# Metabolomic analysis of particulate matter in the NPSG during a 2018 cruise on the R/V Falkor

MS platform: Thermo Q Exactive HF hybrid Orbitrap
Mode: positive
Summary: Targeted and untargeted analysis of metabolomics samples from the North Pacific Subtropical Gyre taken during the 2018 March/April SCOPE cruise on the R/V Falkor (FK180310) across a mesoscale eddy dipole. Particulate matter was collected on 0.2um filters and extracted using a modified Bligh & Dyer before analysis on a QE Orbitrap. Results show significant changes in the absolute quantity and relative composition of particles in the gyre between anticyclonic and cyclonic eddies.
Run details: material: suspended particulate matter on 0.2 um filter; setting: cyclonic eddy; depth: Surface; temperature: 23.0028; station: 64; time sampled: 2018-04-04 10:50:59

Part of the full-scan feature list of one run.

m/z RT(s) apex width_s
276.196 276 2.3e5 450
93.070 276 1.8e5 251
192.123 276 1.7e5 22
260.150 276 1.6e5 263
311.185 276 9.9e4 267
224.128 276 8.5e4 325
357.191 276 7.6e4 222
285.030 276 7.5e4 169
101.108 276 6.6e4 51
137.060 276 6.5e4 36
71.050 276 6.3e4 21
230.060 276 6.2e4 18
247.167 276 5.7e4 15
223.096 276 5.0e4 29
181.122 277 2.9e5 302
197.117 277 2.3e5 270
209.118 277 1.7e5 266
232.118 277 7.6e4 151
289.165 277 5.6e4 19
142.086 278 6.9e4 26
149.060 278 6.0e4 31
319.195 278 5.2e4 17
85.029 278 4.9e4 18
187.144 279 6.5e4 30
229.144 280 2.1e5 183
366.249 280 5.8e4 21
220.154 280 5.6e4 16
171.102 281 3.4e5 263
99.081 281 1.9e5 261
213.149 281 1.4e5 266
285.144 281 1.2e5 29
183.138 281 7.8e4 270
122.071 281 6.3e4 36
167.154 281 5.8e4 20
310.310 281 5.6e4 16
339.180 281 5.1e4 17
282.279 281 4.0e5 175
186.113 281 2.1e5 44
107.967 281 1.4e5 13
135.117 281 1.1e5 284
95.050 281 1.1e5 37
155.082 281 9.6e4 18
259.118 281 6.9e4 228
143.107 281 5.5e4 16
173.081 282 6.9e4 15
172.116 282 5.1e4 18
388.233 282 4.6e4 9
122.970 282 4.5e4 17
238.108 283 9.5e4 30
216.123 283 5.8e4 30
147.984 283 5.6e4 31
281.174 283 5.2e4 18
200.054 284 6.2e4 16
358.222 284 5.1e4 7
313.143 284 4.9e4 8
102.067 284 4.4e4 8
203.092 285 5.2e4 7
175.002 286 1.9e5 23
204.079 286 6.8e4 18
221.117 286 5.4e4 23
187.945 286 4.9e4 9
265.143 286 4.6e4 5
187.108 287 7.0e4 15
141.054 287 6.3e4 32
138.043 288 9.0e4 18
188.092 289 2.8e5 19
198.099 289 1.5e5 22
182.104 289 1.3e5 21
87.056 289 4.9e4 10
138.049 291 3.4e5 17
137.107 291 5.3e4 5
107.050 291 4.7e4 11
228.098 292 1.4e5 21
250.080 292 7.8e4 14
119.069 292 6.0e4 21
113.071 292 4.8e4 24
260.186 292 6.5e4 34
432.259 292 5.7e4 20
136.076 293 4.9e4 9
281.138 294 7.1e4 120
243.159 294 6.2e4 20
122.547 294 5.6e4 7
240.123 294 4.8e4 15
150.078 295 7.3e4 14
218.103 295 7.0e4 40
310.186 295 6.9e4 69
358.222 296 4.7e4 11
268.154 297 6.4e4 38
244.118 297 5.7e4 12
284.149 297 5.0e4 6
84.012 298 6.6e4 17
273.133 299 9.9e4 136
368.228 299 7.7e4 123
422.275 299 5.6e4 17
396.223 299 5.6e4 5
230.175 299 4.8e4 17
392.264 300 5.7e4 33
183.113 300 5.5e4 15
83.015 300 5.4e4 6
173.117 300 4.8e4 6
338.181 300 4.7e4 11
343.212 301 6.0e4 6
344.207 301 6.0e4 12
289.165 301 5.9e4 17
299.185 301 5.8e4 34
319.195 301 4.7e4 8
414.989 301 8.2e4 53
315.143 301 6.3e4 59
381.230 301 6.0e4 14
98.061 301 5.5e4 4
288.217 301 4.8e4 7
410.239 302 1.1e5 16
130.050 302 6.8e4 5
387.200 302 5.9e4 11
198.113 302 4.5e4 7
264.181 303 8.2e4 226
231.116 303 6.6e4 32
247.167 303 6.0e4 35
140.959 303 6.0e4 12
278.196 303 5.8e4 6
281.175 303 5.4e4 10
367.173 303 4.9e4 13
313.144 303 4.6e4 12
438.270 304 6.8e4 75
424.254 304 6.5e4 5
381.189 304 5.3e4 7
96.958 304 5.3e4 12
476.286 304 4.3e4 6
455.209 304 4.3e4 7
339.141 305 6.6e4 4
213.123 306 2.7e5 4
94.546 306 2.0e5 224
367.094 306 1.8e5 14
76.125 306 1.3e5 12
140.081 306 8.8e4 14
463.140 306 8.8e4 11
137.984 306 7.9e4 7
113.071 306 6.4e4 16
152.082 306 6.2e4 4
715.025 306 6.1e4 19
309.131 306 5.8e4 16
136.076 306 5.7e4 7
309.169 306 5.6e4 11
162.929 306 5.5e4 10
374.254 306 5.4e4 6
293.136 306 4.5e4 7
76.027 307 1.4e5 14
448.254 307 5.2e4 12
78.083 308 9.1e4 26
93.041 308 8.0e4 143
299.046 308 6.8e4 13
464.050 308 4.8e4 10
76.248 309 2.8e5 9
75.905 309 2.6e5 9
713.027 309 1.3e5 23
151.625 309 1.0e5 8
215.064 309 1.0e5 12
150.666 309 1.0e5 9
105.045 309 6.1e4 12
121.973 309 5.4e4 5
98.058 309 1.2e5 16
197.122 309 6.5e4 10
281.138 309 5.1e4 9
492.056 310 3.6e5 20
213.066 310 1.7e5 15
165.071 310 1.4e5 7
206.035 310 1.0e5 18
76.037 310 6.2e4 8
243.159 310 5.2e4 10
179.024 311 2.5e5 18
76.042 311 1.4e5 10
374.114 311 1.0e5 16
240.077 311 8.7e4 14
126.041 311 6.9e4 19
122.970 312 6.5e4 17
327.060 312 6.1e4 6
229.107 312 5.7e4 9
124.038 312 4.7e4 6
181.022 313 1.2e5 14
117.103 313 1.2e5 26
180.045 313 7.6e4 105
153.102 313 4.7e4 13
227.332 314 8.8e4 18
465.045 315 2.1e5 19
522.415 315 6.6e4 17
227.139 315 4.7e4 12
60.045 316 2.0e5 28
76.014 316 9.4e4 9
157.170 316 7.9e4 46
83.050 316 5.1e4 13
137.108 317 4.5e4 6
372.238 317 4.4e4 9
288.144 317 4.3e4 6
237.181 318 2.1e5 15
78.956 318 9.1e4 43
413.410 318 5.6e4 19
392.264 318 5.4e4 5
227.328 318 7.7e4 19
273.170 318 5.8e4 8
153.151 318 5.8e4 6
429.005 319 2.4e5 43
181.031 319 1.5e5 118
134.033 319 7.6e4 16
339.142 319 4.9e4 10
310.186 320 5.7e4 7
319.195 320 5.1e4 9
464.286 321 5.5e4 9
181.155 321 5.5e4 10
295.190 322 6.2e4 9
244.935 322 6.2e4 9
185.154 322 5.8e4 16
256.155 322 5.3e4 6
226.144 322 4.7e4 7
72.082 323 2.8e5 23
335.190 323 7.2e4 25
332.171 323 7.2e4 26
232.118 323 6.5e4 11
137.984 323 6.2e4 11
155.004 323 5.8e4 12
416.264 323 5.4e4 7
427.231 323 5.4e4 14
125.045 323 5.0e4 13
60.064 323 4.9e4 12
256.080 324 4.0e5 20
127.073 324 1.9e5 15
116.052 324 1.7e5 17
404.264 324 9.3e4 53
274.274 324 8.9e4 92
182.118 324 8.0e4 23
183.138 324 7.0e4 26
228.092 324 6.8e4 5
402.249 324 6.0e4 23
315.143 324 5.7e4 8
143.070 324 5.6e4 9
141.054 324 4.8e4 7
415.140 325 1.7e5 11
233.090 325 1.4e5 9
431.003 325 1.2e5 42
385.221 325 5.4e4 11
160.097 326 2.8e5 17
329.158 326 1.9e5 265
318.155 326 6.2e4 14
184.064 327 2.9e5 16
151.087 327 1.5e5 153
77.082 327 1.0e5 13
225.124 327 6.5e4 21
268.155 327 6.2e4 9
366.249 327 5.6e4 5
216.123 327 5.4e4 4
338.181 327 5.3e4 13
339.180 327 4.4e4 15
151.075 328 1.0e5 27
189.124 328 8.2e4 18
264.181 328 7.3e4 21
273.170 328 6.7e4 11
206.121 328 6.5e4 9
181.170 329 1.7e5 199
408.223 329 1.2e5 115
130.050 329 9.8e4 30
107.090 329 8.2e4 10
387.200 329 7.5e4 22
292.212 329 5.0e4 18
301.164 329 1.3e5 34
251.164 329 7.6e4 17
207.138 329 6.9e4 30
221.117 329 6.7e4 9
207.102 329 6.0e4 16
124.038 329 4.8e4 8
341.196 330 1.1e5 92
85.065 330 7.2e4 27
137.984 330 6.9e4 8
149.133 330 6.3e4 21
241.144 331 2.1e5 170
131.071 331 1.5e5 29
432.259 331 8.7e4 36
330.191 331 8.3e4 20
434.239 331 8.0e4 94
310.186 331 7.8e4 130
319.195 331 7.6e4 9
167.118 331 6.2e4 7
113.071 331 6.1e4 9
284.149 331 5.1e4 6
194.085 332 7.0e4 15
355.174 332 6.7e4 16
317.160 332 6.2e4 14
165.988 332 6.2e4 7
169.050 333 9.1e4 15
376.197 333 8.8e4 94
133.102 333 8.6e4 15
119.992 333 8.1e4 16
344.207 333 7.3e4 19
322.223 333 7.1e4 6
140.082 333 6.9e4 14
369.227 333 5.5e4 8
136.076 334 6.2e4 19
476.286 334 5.6e4 15
237.111 334 5.5e4 10
71.050 334 4.8e4 7
253.143 335 1.4e5 30
114.055 335 1.2e5 23
269.175 335 1.1e5 108
147.117 335 9.0e4 33
448.254 335 8.3e4 15
397.184 335 6.0e4 16
322.186 336 2.6e5 139
269.035 336 1.6e5 29
352.197 336 1.5e5 57
183.016 336 1.4e5 20
360.202 336 1.1e5 116
210.160 336 9.8e4 120
316.176 336 9.0e4 24
289.165 336 8.9e4 25
227.212 336 8.4e4 17
275.149 336 8.1e4 21
371.206 336 7.3e4 8
240.143 336 7.1e4 7
285.030 336 7.1e4 26
240.123 336 7.1e4 19
209.043 336 7.0e4 8
359.168 336 5.6e4 7
367.173 336 5.0e4 6
436.254 337 1.1e5 96
251.127 337 1.0e5 103
100.113 337 9.6e4 29
231.123 337 8.4e4 416
331.175 337 8.3e4 54
286.165 337 8.2e4 253
225.124 337 8.1e4 16
434.275 337 7.7e4 75
466.265 337 7.0e4 5
239.089 337 5.9e4 14
118.181 338 1.9e5 6
294.155 338 9.2e4 27
281.174 338 7.3e4 10
288.181 339 2.0e5 147
199.169 339 1.6e5 18
152.057 339 1.3e5 24
227.326 339 9.3e4 7
247.167 339 8.7e4 13
118.118 339 8.1e4 5
153.127 339 7.4e4 11
118.123 340 2.3e5 15
197.154 340 1.4e5 33
313.163 340 1.3e5 47
450.270 340 1.1e5 57
165.128 340 1.1e5 23
175.112 340 1.1e5 24
179.143 340 9.0e4 26
225.208 340 8.2e4 153
373.094 340 8.1e4 15
271.191 340 7.8e4 35
229.107 340 7.7e4 13
70.066 340 7.5e4 27
325.201 340 6.9e4 6
230.139 340 1.6e5 172
369.189 340 1.1e5 39
231.116 340 1.0e5 14
438.270 340 9.4e4 25
299.185 340 8.7e4 29
98.069 340 8.6e4 27
112.084 340 8.2e4 15
96.081 340 8.0e4 185
113.096 340 7.9e4 175
366.249 340 7.8e4 5
96.089 340 6.7e4 10
212.137 340 6.2e4 11
96.958 340 6.1e4 12
167.155 340 4.7e4 5
94.547 341 1.4e5 5
199.092 341 9.7e4 11
329.196 341 8.5e4 170
404.228 341 7.6e4 187
149.118 341 7.3e4 12
95.025 342 1.8e5 514
364.197 342 1.3e5 147
366.213 342 1.1e5 198
209.154 342 9.3e4 122
177.143 342 8.4e4 10
300.181 342 8.1e4 85
228.160 342 8.0e4 39
298.091 342 8.0e4 13
89.072 342 7.1e4 33
113.108 343 2.0e5 35
271.116 343 1.7e5 72
283.154 343 1.4e5 111
91.030 343 1.4e5 338
317.135 343 1.3e5 26
320.171 343 1.3e5 166
180.061 343 8.9e4 13
410.238 343 8.4e4 5
62.073 343 7.2e4 14
268.155 343 6.4e4 34
133.099 344 3.4e5 23
257.147 344 2.2e5 12
86.097 344 2.0e5 25
117.967 344 1.5e5 14
87.094 344 1.4e5 26
302.160 344 1.3e5 47
399.199 344 1.1e5 90
116.071 344 1.0e5 27
